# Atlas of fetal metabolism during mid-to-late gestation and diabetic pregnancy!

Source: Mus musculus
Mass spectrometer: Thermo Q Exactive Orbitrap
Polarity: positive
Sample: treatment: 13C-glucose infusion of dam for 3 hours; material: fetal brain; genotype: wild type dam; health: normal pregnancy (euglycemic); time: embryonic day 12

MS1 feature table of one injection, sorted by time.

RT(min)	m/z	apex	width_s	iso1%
5.17	162.1118	6.6e4	35	-
5.17	382.1986	5.6e4	115	-
5.17	327.0063	5.5e4	41	-
5.17	184.0711	3.9e4	22	-
5.17	168.0682	3.0e4	73	-
5.17	538.0931	2.6e4	25	-
5.17	221.0911	2.5e4	25	-
5.17	443.2265	2.2e4	16	-
5.17	244.1168	2.1e4	48	-
5.17	251.0533	2.0e4	58	-
5.17	119.0704	1.8e4	22	-
5.17	201.0194	1.7e4	16	-
5.22	405.1403	1.9e5	19	17
5.22	434.1200	1.8e5	28	15
5.22	218.0778	1.5e5	25	-
5.22	261.1433	1.5e5	28	-
5.22	295.1275	1.4e5	25	18
5.22	245.0151	7.8e4	32	-
5.22	301.0100	5.5e4	25	-
5.22	342.2006	4.7e4	35	-
5.22	445.0588	4.1e4	22	-
5.22	456.1018	3.3e4	29	-
5.22	191.1100	2.9e4	48	-
5.22	212.1350	2.8e4	19	-
5.22	199.0629	2.6e4	25	-
5.22	406.1800	2.6e4	28	-
5.22	412.1381	1.6e4	16	-
5.22	232.0930	1.5e4	29	-
5.22	180.1012	1.5e4	38	-
5.22	216.0656	1.4e4	38	-
5.28	194.0475	1.7e5	29	-
5.28	304.1141	1.7e5	19	10
5.28	423.0770	1.1e5	22	-
5.28	401.0954	8.9e4	16	-
5.28	245.1597	4.4e4	29	-
5.28	239.0071	4.2e4	25	-
5.28	371.1558	4.2e4	25	-
5.28	279.0283	3.9e4	22	-
5.28	158.0806	3.0e4	51	-
5.28	322.0509	2.8e4	16	-
5.28	197.0576	2.4e4	16	-
5.28	308.0896	2.3e4	38	-
5.28	512.0965	2.0e4	22	-
5.28	104.0986	2.0e4	35	-
5.28	243.1362	1.8e4	22	-
5.28	201.1274	1.8e4	13	-
5.28	782.5637	1.6e4	38	-
5.28	189.1478	1.5e4	32	-
5.28	287.0141	1.4e4	19	-
5.28	146.0717	1.2e4	26	-
5.28	348.9883	1.0e4	19	-
5.33	212.1769	9.5e4	70	-
5.33	212.0096	6.3e4	64	-
5.33	455.1785	4.4e4	22	-
5.33	359.1830	4.3e4	22	-
5.33	197.0527	4.2e4	26	-
5.33	266.1221	2.8e4	32	-
5.33	348.1402	2.4e4	13	-
5.33	329.0034	2.1e4	58	-
5.33	278.1333	2.1e4	16	-
5.33	207.1233	2.0e4	42	-
5.33	325.1589	1.9e4	29	-
5.33	186.1231	1.7e4	48	-
5.33	213.1587	1.5e4	41	-
5.33	216.0293	1.3e4	19	-
5.33	155.1061	1.2e4	29	-
5.33	227.2109	9.8e3	35	-
5.33	808.5791	9.2e3	19	-
5.38	158.0442	4.6e4	26	-
5.38	258.1184	3.2e4	26	-
5.38	274.1749	3.0e4	44	-
5.38	212.0774	2.9e4	38	-
5.38	159.0646	1.6e4	32	-
5.38	256.0578	1.5e4	38	-
5.38	223.0951	1.2e4	19	-
5.38	468.2409	1.0e4	32	-
5.44	212.1110	1.0e5	32	-
5.44	292.1489	3.4e4	19	-
5.44	282.0819	3.3e4	22	-
5.44	176.0910	2.7e4	58	-
5.44	256.2622	2.6e4	45	-
5.44	238.1273	2.5e4	22	-
5.44	142.0857	2.4e4	45	-
5.44	212.0685	2.4e4	32	-
5.44	422.1808	2.3e4	26	-
5.44	188.0910	2.3e4	42	-
5.44	193.1328	2.2e4	51	-
5.44	216.0970	2.2e4	22	-
5.44	301.1490	1.6e4	19	-
5.44	215.1017	1.6e4	41	-
5.44	117.1021	1.5e4	29	-
5.44	230.1127	1.4e4	19	-
5.44	260.0687	1.4e4	16	-
5.44	448.0836	1.3e4	16	-
5.44	168.0650	8.7e3	16	-
5.49	217.0673	2.1e5	29	11
5.49	212.1272	1.5e5	48	9
5.49	212.1047	1.3e5	70	-
5.49	222.0962	1.2e5	35	-
5.49	224.1119	7.2e4	29	-
5.49	212.0729	5.9e4	41	-
5.49	400.1129	5.5e4	26	-
5.49	212.0808	5.3e4	54	-
5.49	312.1638	5.2e4	19	-
5.49	244.0784	4.9e4	38	-
5.49	155.0098	4.4e4	26	-
5.49	339.1745	4.0e4	19	-
5.49	127.0498	3.0e4	23	-
5.49	193.1176	3.0e4	22	-
5.49	188.1274	2.8e4	54	-
5.49	218.1129	2.8e4	32	-
5.49	182.1017	2.5e4	22	-
5.49	220.1168	2.5e4	45	-
5.49	172.0363	2.3e4	19	-
5.49	122.0809	2.2e4	29	-
5.49	171.1371	2.0e4	54	-
5.49	164.0733	1.9e4	19	-
5.49	233.0412	1.7e4	19	-
5.49	169.1217	1.3e4	32	-
5.49	131.1062	1.2e4	29	-
5.54	212.0591	1.8e5	26	-
5.54	212.0836	1.6e5	51	-
5.54	212.0130	1.6e5	19	-
5.54	212.0858	1.5e5	45	-
5.54	356.2162	1.3e5	23	20
5.54	118.0990	1.2e5	19	-
5.54	616.1737	1.2e5	109	-
5.54	212.1240	8.0e4	19	-
5.54	733.2517	6.9e4	22	56
5.54	212.1165	4.6e4	64	-
5.54	244.1103	4.0e4	22	-
5.54	266.0734	3.5e4	26	-
5.54	288.2016	3.2e4	23	-
5.54	196.0628	2.7e4	19	-
5.54	500.2942	2.7e4	22	-
5.54	187.0569	2.6e4	23	-
5.54	272.0880	2.5e4	13	-
5.54	177.0862	2.3e4	29	-
5.54	428.1538	1.9e4	19	-
5.54	457.1879	1.9e4	22	-
5.54	277.0842	1.8e4	16	-
5.54	319.1120	1.8e4	13	-
5.54	304.1487	1.7e4	16	-
5.54	186.0754	1.7e4	22	-
5.54	100.0394	1.6e4	19	-
5.54	435.2063	1.5e4	19	-
5.54	81.0451	1.2e4	29	-
5.54	180.0438	1.1e4	32	-
5.54	257.1678	1.1e4	29	-
5.60	267.0575	2.0e5	22	9
5.60	194.1015	1.6e5	26	11
5.60	118.0824	1.6e5	26	-
5.60	341.1724	9.4e4	19	-
5.60	352.1696	6.3e4	19	-
5.60	162.0495	4.0e4	19	-
5.60	212.1077	3.9e4	54	-
5.60	269.1343	3.7e4	16	-
5.60	212.1377	3.4e4	44	-
5.60	482.1527	3.2e4	22	-
5.60	84.0811	3.0e4	22	-
5.60	170.1167	2.6e4	35	-
5.60	478.1442	2.5e4	22	-
5.60	245.0757	2.4e4	26	-
5.60	255.1188	2.1e4	13	-
5.60	283.0313	1.9e4	19	-
5.60	373.1358	1.6e4	19	-
5.60	104.0431	1.6e4	22	-
5.60	338.1539	1.5e4	13	-
5.60	202.0419	1.4e4	16	-
5.60	222.1076	1.3e4	16	-
5.60	121.0316	1.2e4	16	-
5.60	172.1094	9.9e3	29	-
5.65	257.0730	1.3e5	22	13
5.65	216.1222	8.5e4	26	-
5.65	235.0915	5.8e4	22	-
5.65	70.0651	5.5e4	13	-
5.65	273.0471	4.6e4	29	-
5.65	174.0380	3.8e4	29	-
5.65	212.0533	3.0e4	19	-
5.65	246.1325	2.6e4	48	-
5.65	252.1177	2.4e4	13	-
5.65	384.1774	2.2e4	19	-
5.65	141.1129	1.8e4	35	-
5.65	130.1257	1.5e4	16	-
5.65	228.2313	1.3e4	32	-
5.65	150.1200	1.3e4	26	-
5.65	368.2160	1.2e4	13	-
5.65	269.1232	1.1e4	19	-
5.65	225.1337	1.0e4	13	-
5.70	118.0727	1.1e5	29	-
5.70	212.0625	1.1e5	35	-
5.70	244.1279	6.4e4	29	-
5.70	203.1018	4.2e4	35	-
5.70	786.1604	4.0e4	22	-
5.70	171.0890	3.9e4	32	-
5.70	245.1485	2.3e4	57	-
5.70	103.0503	2.1e4	16	-
5.70	130.0700	1.9e4	16	-
5.70	170.0843	1.7e4	13	-
5.70	145.0965	1.6e4	13	-
5.70	95.0606	1.2e4	38	-
5.76	185.1641	4.9e4	29	-
5.76	350.1539	3.9e4	19	-
5.76	166.0717	2.8e4	22	-
5.76	192.1224	2.8e4	29	-
5.76	468.1595	2.5e4	16	-
5.76	208.0808	2.5e4	16	-
5.76	284.1335	2.2e4	26	-
5.76	170.0669	2.0e4	16	-
5.81	203.1382	1.8e5	26	8
5.81	117.0873	1.0e5	28	-
5.81	212.1026	9.0e4	64	-
5.81	88.0759	6.9e4	22	-
5.81	267.1186	5.8e4	19	-
5.81	190.0491	3.4e4	51	-
5.81	337.1588	2.7e4	26	-
5.81	381.1781	2.7e4	19	-
5.81	434.0364	2.2e4	29	-
5.81	178.0348	2.1e4	48	-
5.86	354.2005	1.3e5	31	-
5.86	731.2363	1.2e5	31	51
5.86	160.0339	1.1e5	28	-
5.86	115.9707	8.4e4	16	-
5.86	155.0422	3.7e4	16	-
5.86	191.1292	3.7e4	16	-
5.86	371.1207	3.5e4	26	-
5.86	256.0472	3.4e4	19	-
5.86	416.0259	2.7e4	29	-
5.86	230.1206	1.5e4	29	-
5.92	248.1229	1.4e5	23	-
5.92	115.0502	1.3e5	29	-
5.92	309.1462	1.1e5	28	21
5.92	154.0259	8.5e4	25	-
5.92	253.1147	7.9e4	22	-
5.92	272.0784	7.0e4	22	-
5.92	211.1045	4.5e4	19	-
5.92	90.0552	3.5e4	42	-
5.92	227.1380	2.7e4	19	-
5.92	179.0631	2.5e4	57	-
5.92	235.1465	2.3e4	16	-
5.92	437.1305	1.9e4	19	-
5.97	226.0440	1.2e5	22	-
5.97	286.1746	1.1e5	35	-
5.97	147.0434	1.0e5	19	-
5.97	204.0622	9.4e4	25	-
5.97	254.1224	9.2e4	28	-
5.97	198.0882	8.1e4	22	-
5.97	234.1426	7.9e4	22	-
5.97	119.0488	7.3e4	22	-
5.97	498.2780	6.7e4	32	-
5.97	279.0996	6.2e4	25	-
5.97	157.0967	5.9e4	51	-
5.97	371.1107	5.9e4	22	-
5.97	220.0361	5.4e4	19	-
5.97	219.1735	5.0e4	290	-
5.97	182.1462	3.8e4	16	-
5.97	343.2322	3.7e4	16	-
5.97	146.1646	3.4e4	29	-
5.97	217.1172	2.4e4	16	-
5.97	260.1958	1.7e4	26	-
6.02	350.0999	9.4e4	19	-
6.02	297.1431	6.9e4	19	-
6.02	123.0438	5.7e4	25	-
6.02	229.1537	5.6e4	22	-
6.02	136.0211	5.5e4	211	-
6.02	90.0916	2.9e4	124	-
6.02	97.9914	2.6e4	26	-
6.08	116.0809	1.9e5	35	-
6.08	161.0914	1.1e5	22	-
6.08	182.0158	4.2e4	16	-
6.08	182.0537	4.0e4	19	-
6.13	116.0888	1.8e5	28	-
6.13	117.0765	1.4e5	35	-
6.13	188.0344	1.4e5	22	-
6.13	160.1245	9.9e4	22	-
6.13	116.0964	7.8e4	19	-
6.13	393.1667	6.1e4	38	-
6.13	196.0797	3.4e4	54	-
6.18	160.0798	1.6e5	12	-
6.18	330.1673	5.7e4	44	-
6.18	116.0431	4.0e4	32	-
6.18	100.0757	2.4e4	112	-
6.23	364.1153	2.0e5	25	-
6.23	116.0795	9.4e4	15	-
6.23	219.1329	8.9e4	44	-
6.23	386.0969	6.2e4	18	-
6.23	160.1607	5.6e4	22	-
6.23	85.0280	4.9e4	22	-
6.23	165.1128	3.9e4	57	-
6.23	175.0574	3.8e4	19	-
6.28	161.1298	1.0e5	25	-
6.28	247.1278	8.9e4	28	-
6.28	213.0626	6.8e4	22	-
6.28	139.0174	6.4e4	67	-
6.28	146.1363	4.2e4	19	-
6.28	234.1325	3.9e4	131	-
6.28	224.1119	3.5e4	26	-
6.34	160.1118	2.1e5	16	-
6.34	160.1564	2.1e5	19	-
6.34	160.1383	1.1e5	25	-
6.34	144.1012	3.8e4	23	-
6.34	189.1127	3.6e4	38	-
6.34	230.1124	3.4e4	19	-
6.34	392.0940	3.4e4	28	-
6.34	148.0420	3.1e4	22	-
6.34	237.1951	3.0e4	131	-
6.39	162.0826	1.8e5	28	-
6.39	160.1095	1.5e5	32	-
6.39	181.0073	1.4e5	22	-
6.39	269.0383	1.1e5	19	-
6.39	183.0426	8.0e4	29	-
6.39	230.0414	7.0e4	19	-
6.39	162.1488	6.3e4	22	-
6.39	102.0913	5.9e4	35	-
6.39	353.1536	4.7e4	16	-
6.39	97.9914	3.4e4	23	-
6.39	146.0706	3.2e4	25	-
6.44	199.0359	9.1e4	19	-
6.44	162.0604	9.1e4	13	-
6.44	262.1274	7.5e4	19	-
6.44	596.2131	7.1e4	19	-
6.44	342.2006	6.8e4	32	-
6.44	259.0914	4.6e4	19	-
6.44	257.1481	4.5e4	134	-
6.44	299.3043	4.2e4	23	-
6.44	168.0682	3.1e4	39	-
6.44	266.1222	2.9e4	16	-
6.50	260.0729	1.8e5	23	-
6.50	180.0861	1.7e5	23	-
6.50	228.0526	6.0e4	16	-
6.50	313.1742	5.8e4	300	-
6.50	280.2621	5.7e4	36	-
6.50	233.0621	4.9e4	36	-
6.50	344.0879	4.6e4	19	-
6.50	316.1606	4.6e4	33	-
6.50	236.1490	4.5e4	19	-
6.50	172.0960	3.1e4	33	-
6.50	413.0957	2.5e4	13	-
6.50	365.2049	2.3e4	36	-
6.55	238.0911	1.3e5	26	-
6.55	256.1645	1.3e5	52	-
6.55	203.0519	7.9e4	16	-
6.55	330.1282	5.7e4	16	-
6.55	292.0341	5.0e4	16	-
6.55	258.0438	5.0e4	13	-
6.55	244.1168	4.5e4	19	-
6.55	228.1069	4.5e4	19	-
6.55	212.0776	4.2e4	29	-
6.55	341.1538	4.0e4	16	-
6.55	228.1222	3.8e4	36	-
6.55	212.0692	3.4e4	29	-
6.55	277.0882	3.3e4	19	-
6.55	80.9482	3.0e4	16	-
6.55	150.0578	2.8e4	23	-
6.55	141.9985	2.8e4	19	-
6.55	166.0855	2.4e4	29	-
6.55	149.1279	1.8e4	16	-
6.55	758.5650	1.6e4	26	-
6.55	89.0348	1.5e4	16	-
6.55	89.0712	1.2e4	23	-
6.61	717.0581	1.3e5	13	-
6.61	709.0695	1.0e5	13	-
6.61	231.0966	8.9e4	32	-
6.61	202.0704	8.2e4	23	-
6.61	718.0195	6.4e4	13	-
6.61	720.0163	5.9e4	13	-
6.61	313.9818	5.8e4	13	-
6.61	719.0548	5.2e4	13	-
6.61	716.0219	4.7e4	13	-
6.61	308.0896	4.7e4	48	-
6.61	248.1117	4.1e4	19	-
6.61	360.1385	3.9e4	19	-
6.61	198.0964	3.5e4	13	-
6.61	332.0737	3.4e4	19	-
6.61	190.0815	3.3e4	13	-
6.61	135.0663	2.8e4	48	-
6.61	191.1099	2.3e4	29	-
6.61	351.1568	2.3e4	13	-
6.61	669.1770	2.3e4	13	-
6.61	272.1326	2.2e4	16	-
6.61	220.1170	2.1e4	26	-
6.61	810.1289	2.1e4	13	-
6.61	192.0495	1.3e4	16	-
6.61	118.0999	1.2e4	26	-
6.66	244.0476	1.8e5	19	-
6.66	212.0633	1.2e5	13	-
6.66	384.1483	9.0e4	29	-
6.66	574.0921	8.5e4	23	26
6.66	266.0293	8.1e4	19	-
6.66	207.1074	7.6e4	26	-
6.66	349.1161	6.6e4	19	-
6.66	200.1123	4.6e4	16	-
6.66	158.0808	4.0e4	39	-
6.66	292.1015	3.2e4	19	-
6.66	401.1751	2.8e4	23	-
6.66	274.1748	2.5e4	29	-
6.66	193.1328	2.5e4	29	-
6.66	247.0773	2.3e4	23	-
6.66	189.1058	2.2e4	19	-
6.66	208.1903	2.2e4	29	-
